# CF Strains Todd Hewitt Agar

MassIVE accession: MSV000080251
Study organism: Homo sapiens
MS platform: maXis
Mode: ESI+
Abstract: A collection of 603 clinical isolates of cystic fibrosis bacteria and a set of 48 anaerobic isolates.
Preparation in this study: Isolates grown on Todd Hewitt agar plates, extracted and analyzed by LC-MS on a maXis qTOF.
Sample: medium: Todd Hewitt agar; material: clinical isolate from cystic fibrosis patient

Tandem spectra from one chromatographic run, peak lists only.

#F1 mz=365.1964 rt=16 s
110.100	15
118.118	24
140.103	100
166.100	9
167.158	19
176.114	12
194.176	13
195.161	85
203.103	17
235.183	8
237.180	9
254.225	50
267.158	9
365.195	33

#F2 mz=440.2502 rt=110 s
101.074	14
115.093	16
130.049	35
144.064	14
147.077	53
149.015	15
157.098	15
169.135	31
220.012	16
227.105	25
239.144	15
244.129	100
301.085	18
342.115	14

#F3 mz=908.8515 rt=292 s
229.152	13
244.128	9
344.184	100
345.188	11
455.263	13
515.995	9
570.281	8
583.328	38
584.328	17
638.333	12
641.138	9
766.439	19
767.458	10
797.461	9

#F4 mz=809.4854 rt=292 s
229.156	17
243.135	15
331.165	13
342.184	16
344.182	30
361.189	18
371.232	14
473.276	100
474.280	35
522.750	14
526.825	13
568.393	14
583.325	22
632.939	13

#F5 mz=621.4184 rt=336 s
110.976	12
129.127	14
228.865	14
268.923	12
319.193	12
382.939	13
409.112	12
473.956	16
478.003	12
502.398	12
542.346	14
563.383	14
619.219	14
621.417	100

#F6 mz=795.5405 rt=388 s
129.099	15
135.000	15
151.011	38
193.134	23
233.156	15
350.251	18
421.953	17
447.176	16
558.069	17
558.858	17
659.007	20
663.352	19
780.624	21
795.542	100

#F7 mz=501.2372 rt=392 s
225.096	9
287.105	10
317.143	29
318.151	11
335.153	100
336.154	41
337.164	13
352.965	9
353.165	56
354.161	16
402.844	9
409.191	64
409.277	11
410.193	28

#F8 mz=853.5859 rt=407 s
99.988	10
115.073	11
162.085	14
244.864	12
339.249	14
370.141	12
398.980	11
447.206	11
515.146	10
524.091	12
671.035	12
689.310	13
845.834	10
853.587	100

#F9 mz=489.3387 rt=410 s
97.072	10
203.021	12
204.924	9
234.150	10
251.050	9
260.954	9
304.985	9
334.059	9
342.939	11
343.153	10
343.204	9
354.147	9
467.213	9
489.337	100

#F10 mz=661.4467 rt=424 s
86.098	14
115.044	14
167.140	15
199.109	15
287.075	15
311.164	15
360.116	15
366.303	13
370.879	16
376.821	16
431.894	16
461.784	16
522.313	14
661.451	100

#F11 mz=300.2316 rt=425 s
100.990	11
111.006	13
116.136	14
130.066	12
146.058	9
158.059	12
159.069	47
160.069	9
172.078	27
173.085	9
175.060	12
184.075	24
186.094	21
300.232	100

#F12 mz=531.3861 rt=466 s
82.945	10
151.006	10
158.086	10
164.914	10
184.975	12
231.139	10
240.914	11
317.912	10
351.049	8
361.411	10
400.979	11
408.952	9
414.264	10
531.387	100

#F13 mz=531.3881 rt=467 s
123.064	7
220.136	6
224.899	7
296.142	7
314.967	10
335.948	8
350.074	12
351.090	6
357.240	7
360.196	7
366.189	6
450.335	7
473.140	7
531.389	100

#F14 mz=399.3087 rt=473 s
86.099	12
136.930	13
168.991	10
170.843	10
186.906	12
250.810	9
255.056	9
267.192	10
283.264	11
285.106	13
324.220	12
327.176	10
343.217	11
399.307	100

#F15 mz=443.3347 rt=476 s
143.048	10
164.020	12
175.034	10
196.938	12
199.131	14
209.137	10
220.986	10
253.171	11
254.181	10
265.136	11
272.958	12
288.978	10
384.349	10
443.335	100

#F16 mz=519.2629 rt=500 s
140.068	12
156.118	14
166.083	12
200.860	11
251.039	18
264.130	11
307.134	11
308.114	13
316.974	11
343.226	11
363.173	16
517.355	17
517.402	15
519.263	100

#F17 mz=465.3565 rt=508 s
102.092	6
159.095	5
181.082	5
184.952	6
186.955	5
197.008	5
311.296	22
353.229	5
353.264	5
368.354	17
369.352	9
443.297	6
462.284	6
465.354	100

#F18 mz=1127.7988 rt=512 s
104.923	7
220.003	7
285.152	7
413.689	7
426.898	7
465.357	100
466.355	38
467.357	12
468.356	7
679.527	8
680.427	14
687.563	7
805.159	8
907.922	7

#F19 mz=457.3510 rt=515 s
95.090	14
176.141	14
184.909	12
214.149	11
250.799	11
259.967	12
264.939	13
319.794	14
371.152	12
404.335	10
412.292	14
413.245	13
455.200	14
457.349	100

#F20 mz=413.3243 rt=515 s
90.066	8
109.101	8
153.021	9
176.035	5
202.080	5
231.142	7
283.266	7
285.216	6
299.284	11
302.156	7
327.076	7
355.233	11
406.160	12
413.328	100

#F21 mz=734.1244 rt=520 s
164.010	24
178.972	16
184.073	100
185.079	22
195.004	20
197.125	16
379.283	39
429.262	22
447.189	16
478.295	23
589.521	16
590.512	18
591.530	23
732.553	24

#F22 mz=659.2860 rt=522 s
107.089	18
254.146	19
320.868	15
325.191	17
326.771	19
377.308	15
439.204	14
492.357	14
495.262	45
551.307	14
551.336	25
607.397	13
642.593	15
659.287	100

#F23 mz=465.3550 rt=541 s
87.045	6
120.967	6
128.085	6
136.111	7
149.092	5
197.016	6
251.154	6
265.758	5
284.846	6
321.110	5
353.226	25
380.233	5
396.315	6
465.356	100

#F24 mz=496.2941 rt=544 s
134.020	11
140.066	19
181.119	10
191.178	9
212.172	7
330.157	9
339.183	9
357.228	10
365.823	12
441.214	10
463.387	7
475.420	10
494.188	8
496.294	100

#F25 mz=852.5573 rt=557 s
115.072	10
220.037	19
239.212	11
286.082	15
302.118	11
313.276	15
549.490	100
550.488	49
551.505	38
552.502	13
576.507	15
684.757	11
736.484	11
834.550	12

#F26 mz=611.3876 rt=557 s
87.045	31
95.069	18
203.129	17
217.944	17
229.140	18
324.224	17
417.247	24
444.336	19
492.366	17
498.375	21
510.371	16
565.574	17
608.371	17
611.388	100

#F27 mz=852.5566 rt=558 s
132.100	9
134.068	9
293.254	10
313.271	8
549.487	100
550.491	58
550.566	9
551.502	40
552.514	10
732.503	10
733.589	11
799.527	8
834.544	10
852.549	9

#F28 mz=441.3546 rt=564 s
109.100	8
139.032	9
151.146	8
166.091	7
177.163	12
184.895	10
328.188	7
331.115	9
341.192	7
386.167	9
403.304	8
423.368	8
439.208	7
441.355	100

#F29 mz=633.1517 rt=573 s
115.076	38
211.100	50
266.139	73
268.005	39
293.170	57
299.064	58
306.208	39
326.164	39
347.126	37
357.065	54
458.309	46
631.379	61
631.412	69
633.148	100

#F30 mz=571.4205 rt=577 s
144.070	7
162.048	9
179.068	9
221.116	8
229.182	8
265.175	8
294.212	8
354.181	8
481.267	7
562.490	7
568.369	8
568.867	11
569.300	9
571.421	100
